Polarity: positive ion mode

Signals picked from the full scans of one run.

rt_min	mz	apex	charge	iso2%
3.58	743.196	4.3e1	-	-
3.58	377.184	3.2e1	-	-
3.61	295.129	4.2e1	-	-
3.61	437.176	2.7e1	-	-
3.62	696.090	1.6e1	-	-
3.63	607.599	6.5e1	2	-
3.63	1214.214	5.9e1	-	-
3.63	614.142	5.0e1	-	-
3.63	619.097	2.4e1	-	-
3.63	1184.285	2.3e1	-	-
3.63	715.050	2.0e1	-	-
3.63	1741.431	1.8e1	-	-
3.63	636.070	1.4e1	-	-
3.64	130.160	2.5e1	-	-
3.65	111.984	1.6e1	-	-
3.67	468.031	2.4e1	-	-
3.67	369.109	1.9e1	-	-
3.68	727.212	5.0e1	-	-
3.68	391.098	3.7e1	-	-
3.69	444.222	3.3e1	-	-
3.69	728.206	2.0e1	-	-
3.70	154.992	1.9e1	-	-
3.71	141.959	3.4e1	-	-
3.71	403.153	1.8e1	-	-
3.71	317.222	1.4e1	-	-
3.72	147.045	3.8e1	-	-
3.72	773.215	3.7e1	1	-
3.72	616.259	1.9e1	-	-
3.74	130.969	5.4e1	-	-
3.74	621.218	2.2e1	-	-
3.75	437.202	5.9e1	-	-
3.76	128.951	5.1e1	-	-
3.76	186.958	3.5e1	-	-
3.76	401.167	3.5e1	-	-
3.77	667.844	2.1e1	-	-
3.78	409.190	1.9e1	-	-
3.79	115.967	1.5e1	-	-
3.81	743.192	3.9e1	-	-
3.81	724.064	2.4e1	-	-
3.81	679.064	1.8e1	-	-
3.81	683.057	1.8e1	-	-
3.81	924.124	1.7e1	-	-
3.81	610.611	1.6e1	-	-
3.81	288.025	1.4e1	-	-
3.81	1794.348	5.4e1	1	-
3.81	1218.223	3.2e1	-	-
3.81	675.090	3.1e1	-	-
3.82	681.079	5.8e1	-	-
3.82	1797.373	4.5e1	-	-
3.82	339.548	2.5e1	-	-
3.82	924.643	2.4e1	-	-
3.82	1798.343	2.0e1	-	-
3.82	332.208	1.5e1	-	-
3.82	1799.385	1.4e1	-	-
3.83	597.148	6.0e1	-	-
3.83	619.103	4.6e1	-	-
3.83	1213.211	2.1e1	-	-
3.83	607.096	1.9e1	-	-
3.84	636.086	2.6e1	-	-
3.84	318.035	2.5e1	-	-
3.85	393.209	2.5e1	-	-
3.86	408.173	6.2e1	-	-
3.86	343.138	2.1e1	-	-
3.86	620.111	1.9e1	-	-
3.86	933.265	1.7e1	-	-
3.88	440.117	5.1e1	-	-
3.88	410.183	2.6e1	-	-
3.89	1741.447	3.7e1	-	-
3.90	341.136	3.7e1	-	-
3.90	1182.238	3.2e1	-	-
3.90	601.112	2.8e1	-	-
3.90	1200.237	2.5e1	-	-
3.91	1167.287	4.8e1	-	-
3.91	708.061	2.1e1	-	-
3.92	215.078	2.7e1	-	-
3.92	851.151	2.7e1	-	-
3.92	151.113	1.7e1	-	-
3.93	442.130	4.2e1	-	-
3.95	1243.297	5.6e1	-	-
3.95	627.157	5.5e1	1	-
3.95	334.042	1.9e1	-	-
3.96	667.081	4.8e1	-	-
3.96	545.040	3.4e1	-	-
3.96	662.071	2.7e1	-	-
3.96	333.045	2.5e1	-	-
3.97	349.146	2.3e1	-	-
3.97	787.202	3.6e1	-	-
3.97	332.221	1.9e1	-	-
3.99	141.961	3.6e1	-	-
3.99	640.777	3.3e1	2	-
3.99	729.229	3.0e1	-	-
4.00	128.953	4.3e1	-	-
4.01	111.020	4.3e1	-	-
4.02	334.144	2.8e1	-	-
4.02	632.300	1.7e1	-	-
4.02	635.279	1.5e1	-	-
4.03	209.155	5.8e1	-	-
4.03	442.131	4.3e1	-	-
4.03	583.163	2.9e1	-	-
4.03	355.068	3.5e1	-	-
4.04	432.273	3.4e1	-	-
4.05	357.116	5.1e1	-	-
4.05	661.306	1.7e1	-	-
4.08	1976.036	4.7e1	-	-
4.08	1749.380	4.5e1	-	-
4.08	900.637	2.8e1	-	-
4.08	589.143	2.6e1	-	-
4.09	665.079	5.4e1	-	-
4.09	959.124	3.3e1	-	-
4.10	595.174	3.4e1	-	-
4.11	701.100	3.0e1	-	-
4.11	1632.251	2.6e1	-	-
4.12	436.010	5.6e1	-	-
4.12	1408.191	5.6e1	-	-
4.12	293.070	5.5e1	-	-
4.12	787.232	4.8e1	-	-
4.12	304.166	4.6e1	-	-
4.12	613.163	3.4e1	-	-
4.12	481.980	3.0e1	-	-
4.12	729.057	1.9e1	-	-
4.13	612.172	5.8e1	-	-
4.13	361.052	5.0e1	-	-
4.13	480.002	1.8e1	-	-
4.14	293.064	4.9e1	-	-
4.14	465.109	1.7e1	-	-
4.14	549.160	1.7e1	-	-
4.15	169.049	3.9e1	-	-
4.15	177.113	1.7e1	-	-
4.16	159.103	3.0e1	-	-
4.16	691.649	2.2e1	-	-
4.17	773.195	2.9e1	-	-
4.17	653.184	1.3e1	-	-
4.18	1130.325	5.9e1	-	-
4.18	1693.467	5.8e1	-	-
4.18	603.108	4.3e1	1	-
4.18	957.134	4.1e1	-	-
4.18	141.056	1.4e1	-	-
4.19	592.109	5.9e1	2	-
4.19	330.547	3.3e1	-	-
4.19	593.617	2.3e1	-	-
4.19	445.112	2.2e1	-	-
4.19	659.097	2.1e1	-	-
4.19	900.143	1.5e1	-	-
4.19	434.023	1.5e1	-	-
4.20	563.211	6.1e1	-	-
4.20	579.172	2.5e1	-	-
4.20	558.254	2.0e1	-	-
4.20	667.092	1.3e1	-	-
4.21	932.130	2.6e1	-	-
4.21	155.071	2.2e1	-	-
4.21	564.901	2.1e1	-	-
4.21	523.223	1.5e1	-	-
4.22	665.244	2.6e1	-	-
4.22	337.055	2.6e1	-	-
4.24	617.152	6.0e1	-	-
4.24	634.221	5.8e1	-	-
4.24	757.213	4.0e1	1	-
4.24	655.176	3.0e1	-	-
4.24	177.058	2.5e1	-	-
4.24	493.134	2.2e1	-	-
4.25	612.169	2.3e1	-	-
4.26	186.959	2.9e1	-	-
4.28	186.955	2.5e1	-	-
4.29	168.067	2.8e1	-	-
4.30	633.117	5.5e1	-	-
4.30	1227.271	2.4e1	-	-
4.30	450.105	1.9e1	-	-
4.30	1190.335	1.8e1	-	-
4.30	946.650	1.6e1	-	-
4.31	529.044	4.4e1	-	-
4.31	1060.514	3.2e1	-	-
4.31	1246.274	2.8e1	-	-
4.31	648.574	2.5e1	-	-
4.31	614.128	1.5e1	-	-
4.33	145.933	1.5e1	-	-
4.34	279.179	4.7e1	-	-
4.34	577.153	4.0e1	-	-
4.34	141.960	3.9e1	-	-
4.34	533.165	1.6e1	-	-
4.35	578.149	1.8e1	-	-
4.35	151.042	2.3e1	-	-
4.36	815.224	2.3e1	-	-
4.37	338.089	3.7e1	-	-
4.37	186.956	3.6e1	-	-
4.39	128.953	5.0e1	-	-
4.39	737.141	3.2e1	-	-
4.39	608.965	1.4e1	-	-
4.41	426.033	3.5e1	-	-
4.41	536.232	2.8e1	-	-
4.41	780.171	1.9e1	-	-
4.41	617.146	1.8e1	-	-
4.41	612.161	1.7e1	-	-
4.41	345.157	3.3e1	-	-
4.41	236.180	1.4e1	-	-
4.42	337.055	6.2e1	-	-
4.42	771.215	4.9e1	-	-
4.42	433.120	2.2e1	-	-
4.43	1573.419	5.9e1	-	-
4.43	373.245	2.6e1	-	-
4.43	665.096	2.3e1	-	-
